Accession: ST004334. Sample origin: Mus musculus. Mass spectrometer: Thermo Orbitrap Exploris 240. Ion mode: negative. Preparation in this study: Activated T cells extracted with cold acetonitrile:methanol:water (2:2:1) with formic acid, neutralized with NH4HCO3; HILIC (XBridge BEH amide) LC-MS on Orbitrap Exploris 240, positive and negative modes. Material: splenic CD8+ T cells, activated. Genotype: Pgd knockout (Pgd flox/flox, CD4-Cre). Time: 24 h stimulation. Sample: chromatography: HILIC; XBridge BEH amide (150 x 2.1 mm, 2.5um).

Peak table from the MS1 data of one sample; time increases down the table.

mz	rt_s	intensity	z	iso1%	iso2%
125.900	72	7.8e5	-	-	-
149.945	80	3.6e5	-	-	-
195.906	80	2.9e5	-	-	-
94.982	89	4.3e4	-	-	-
196.994	96	5.0e5	-	-	-
258.122	107	1.8e5	2	21	-
286.135	107	1.7e5	2	27	-
279.127	107	9.6e4	2	25	-
147.947	108	8.7e5	-	-	-
119.017	108	7.6e5	-	-	-
547.262	108	6.5e5	1	27	6
238.878	108	6.4e5	-	-	-
203.869	108	6.4e5	-	-	-
205.867	108	5.7e5	-	-	-
149.945	108	3.9e5	-	-	-
132.929	108	3.6e5	-	-	-
569.244	108	3.0e5	1	27	-
195.906	108	2.5e5	-	-	-
605.315	108	1.5e5	1	25	-
167.837	108	1.1e5	-	-	-
288.141	108	9.9e4	-	-	-
222.093	108	9.8e4	2	24	-
360.108	108	9.0e4	-	-	-
236.109	108	8.4e4	2	32	-
227.691	108	8.0e4	-	-	-
274.631	108	6.6e4	-	-	-
545.246	108	4.6e4	-	-	-
312.731	108	4.2e4	-	-	-
265.112	108	4.1e4	-	-	-
295.141	108	4.0e4	-	-	-
266.120	109	6.3e5	2	21	-
489.277	109	4.9e5	1	29	5
76.970	109	3.3e5	-	-	-
155.002	109	3.3e5	-	-	-
258.104	109	1.8e5	2	24	-
433.140	109	1.1e5	1	25	-
221.085	109	9.4e4	-	-	-
519.230	109	6.7e4	-	-	-
171.832	109	4.2e4	-	-	-
267.118	109	4.1e4	-	-	-
420.090	109	4.0e4	-	-	-
260.110	111	1.5e5	2	21	-
98.949	111	1.1e5	-	-	-
130.931	112	7.7e5	-	-	-
421.226	112	8.1e4	-	-	-
245.096	112	7.1e4	-	-	-
230.091	112	5.7e4	-	-	-
473.282	113	6.9e5	1	29	5
293.180	113	5.3e5	1	10	4
465.304	113	4.1e5	1	28	-
534.303	113	3.8e5	1	27	-
456.274	113	3.1e5	1	22	-
215.038	113	2.2e5	1	10	-
280.117	113	1.3e5	2	25	-
248.990	113	1.2e5	-	-	-
506.271	113	8.9e4	1	27	-
344.978	113	8.0e4	-	-	-
268.983	113	7.8e4	-	-	-
229.083	113	7.4e4	-	-	-
493.320	113	6.6e4	-	-	-
340.966	113	5.4e4	-	-	-
321.211	113	5.4e4	-	-	-
207.070	113	5.2e4	-	-	-
362.968	113	4.3e4	-	-	-
479.305	113	3.7e4	-	-	-
213.023	113	3.6e4	-	-	-
116.934	114	7.2e5	-	-	-
201.023	114	5.7e5	1	8	4
465.289	114	4.9e5	1	24	-
294.982	114	2.6e5	-	-	-
309.175	114	1.7e5	1	15	24
180.878	114	1.4e5	-	-	-
279.164	114	1.2e5	1	14	-
569.265	114	1.2e5	1	32	-
312.973	114	1.2e5	-	-	-
353.199	114	1.1e5	-	-	-
200.986	114	1.1e5	-	-	-
659.249	114	1.1e5	1	38	-
283.075	114	9.5e4	2	26	-
216.075	114	8.3e4	-	-	-
218.986	114	7.8e4	-	-	-
262.976	114	7.4e4	-	-	-
337.206	114	6.1e4	-	-	-
121.322	114	5.4e4	-	-	-
500.300	114	5.3e4	-	-	-
498.284	114	4.9e4	-	-	-
381.231	114	4.3e4	-	-	-
290.997	114	4.3e4	-	-	-
187.001	114	4.3e4	-	-	-
349.110	114	3.9e4	-	-	-
470.260	114	3.8e4	-	-	-
557.201	115	7.6e5	1	32	5
281.125	115	3.7e5	2	23	-
278.097	115	2.6e5	2	32	-
351.126	115	1.7e5	1	18	-
269.812	115	1.6e5	-	-	-
250.145	115	1.6e5	-	-	-
290.083	115	1.2e5	-	-	-
202.079	115	1.2e5	1	17	-
307.146	115	1.1e5	1	18	-
